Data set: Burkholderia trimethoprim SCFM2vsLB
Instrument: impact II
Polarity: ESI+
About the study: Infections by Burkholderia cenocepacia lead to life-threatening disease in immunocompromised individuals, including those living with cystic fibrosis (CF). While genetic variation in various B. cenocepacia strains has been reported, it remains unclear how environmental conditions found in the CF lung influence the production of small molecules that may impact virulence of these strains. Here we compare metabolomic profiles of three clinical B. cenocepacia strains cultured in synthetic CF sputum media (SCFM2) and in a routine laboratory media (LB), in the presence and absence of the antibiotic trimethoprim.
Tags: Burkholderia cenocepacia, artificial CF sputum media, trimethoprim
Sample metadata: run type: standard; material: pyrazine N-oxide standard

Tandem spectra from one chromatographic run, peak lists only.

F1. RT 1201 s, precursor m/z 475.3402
m/z|rel_int
150.9697|0.193
152.9491|0.153
166.9643|0.157
168.9443|0.113
186.9539|0.050
193.0163|0.978
200.9695|0.076
209.0115|0.303
211.0278|0.289
225.0075|0.060
227.0227|0.145
229.0376|0.056
249.0794|0.282
267.0900|0.300
283.0848|0.222
305.1429|0.071
323.1520|0.061
475.3444|1.000

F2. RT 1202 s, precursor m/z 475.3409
m/z|rel_int
136.9543|0.108
150.9695|0.175
152.9489|0.135
166.9646|0.147
168.9442|0.084
182.9598|0.088
193.0166|0.880
200.9704|0.070
207.0327|0.064
209.0118|0.235
211.0272|0.204
227.0220|0.135
249.0793|0.249
265.0744|0.128
267.0904|0.225
283.0851|0.187
305.1419|0.072
475.3457|1.000

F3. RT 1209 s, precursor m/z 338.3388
m/z|rel_int
116.1430|0.207
228.1964|0.122
279.0933|0.138
338.3419|1.000

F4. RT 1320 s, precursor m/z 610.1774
m/z|rel_int
73.0464|0.957
147.0654|0.280
149.0445|0.477
167.0552|0.222
221.0842|0.480
239.0948|0.460
266.9993|0.354
281.0507|0.309
285.0098|0.515
299.0613|0.483
326.9667|0.040
355.0701|1.000
371.1012|0.043
400.9859|0.119
418.9940|0.112
577.1274|0.055
610.1827|0.735
